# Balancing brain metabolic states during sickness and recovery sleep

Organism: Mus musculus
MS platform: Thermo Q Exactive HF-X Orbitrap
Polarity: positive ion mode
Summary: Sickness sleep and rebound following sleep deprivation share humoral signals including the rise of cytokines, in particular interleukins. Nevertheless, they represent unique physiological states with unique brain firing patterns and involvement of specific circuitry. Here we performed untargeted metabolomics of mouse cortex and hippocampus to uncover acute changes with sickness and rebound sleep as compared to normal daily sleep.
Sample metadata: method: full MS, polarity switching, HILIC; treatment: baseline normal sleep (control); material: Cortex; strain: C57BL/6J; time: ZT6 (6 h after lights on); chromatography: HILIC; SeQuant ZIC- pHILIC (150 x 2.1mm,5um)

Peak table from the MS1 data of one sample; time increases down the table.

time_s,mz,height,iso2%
531,261.1439,3.1e6,-
531,130.1590,1.4e6,-
533,83.0603,3.8e6,-
533,559.1573,1.9e6,-
533,255.1447,1.8e6,-
533,655.1530,1.3e6,-
533,112.9996,8.8e5,-
534,330.0724,3.8e6,-
534,309.0885,2.8e6,-
534,189.1232,1.8e6,-
534,120.0654,1.8e6,-
534,519.1781,1.2e6,-
534,110.0270,1.2e6,-
534,142.0320,9.6e5,-
535,77.0212,3.0e6,-
535,122.0810,1.7e6,-
535,291.0640,1.6e6,-
535,162.0218,1.6e6,-
535,290.0799,1.0e6,-
535,304.1136,6.8e5,-
535,166.0974,6.3e5,-
535,76.0210,3.8e5,-
535,195.1226,3.7e5,-
536,179.0484,5.4e6,-
536,615.1741,4.9e6,-
536,123.0552,4.6e6,-
536,233.0588,3.5e6,-
536,77.0220,2.4e6,-
536,524.0574,1.3e6,-
536,100.0214,1.2e6,-
536,111.1168,5.6e5,-
537,147.0712,4.5e6,-
537,542.0676,3.4e6,-
537,308.1332,1.6e6,-
537,428.0358,1.2e6,-
537,73.7891,5.5e5,-
538,80.0494,2.5e6,-
538,170.0922,1.0e6,-
538,454.1593,1.0e6,-
538,245.0587,9.1e5,-
538,346.0463,8.4e5,-
538,327.2522,5.1e5,-
539,147.5963,1.2e6,-
539,146.5590,1.2e6,-
539,116.0163,4.8e5,-
539,190.0498,4.3e5,-
539,98.9841,3.5e5,-
540,358.1636,1.4e6,-
540,112.0392,1.0e6,-
540,463.1455,5.9e5,-
540,537.1656,5.7e5,-
540,74.0599,4.4e5,-
540,75.0310,4.2e5,-
542,169.0582,1.0e6,-
543,147.0814,5.0e6,-
543,247.1662,7.4e5,-
543,85.0414,6.8e5,-
543,172.0603,6.1e5,-
543,130.4822,5.9e5,-
544,146.0925,5.1e6,-
544,489.1919,4.3e6,-
544,213.0941,5.8e5,-
544,127.0752,5.1e5,-
544,650.2065,5.0e5,-
545,104.0782,2.1e6,-
545,131.0338,1.6e6,-
545,325.1124,1.4e6,-
545,109.0284,1.0e6,-
545,90.0359,5.9e5,-
546,145.0495,5.1e6,-
546,180.0865,2.1e6,-
546,99.0440,1.4e6,-
546,198.0970,1.2e6,-
546,89.0547,9.9e5,-
546,163.0599,9.3e5,-
546,105.0670,7.2e5,-
546,289.0914,7.1e5,-
546,90.0367,5.4e5,-
546,359.1476,4.7e5,-
547,343.1232,1.4e6,-
547,190.1185,9.2e5,-
547,101.0233,7.8e5,-
547,115.0753,6.4e5,-
547,251.1234,4.0e5,-
547,429.0881,3.5e5,-
548,475.1759,5.1e5,-
548,147.5377,4.6e5,-
548,220.1820,3.6e5,-
549,148.0645,3.5e6,-
549,381.0786,2.2e6,-
549,68.0495,1.9e6,-
549,86.0662,1.1e6,-
549,367.1493,9.6e5,-
549,840.2777,9.6e5,-
549,266.1231,5.4e5,-
549,464.1428,4.1e5,-
550,80.0494,4.5e6,-
550,136.0631,1.3e6,-
550,207.1337,1.0e6,-
550,213.0942,5.3e5,-
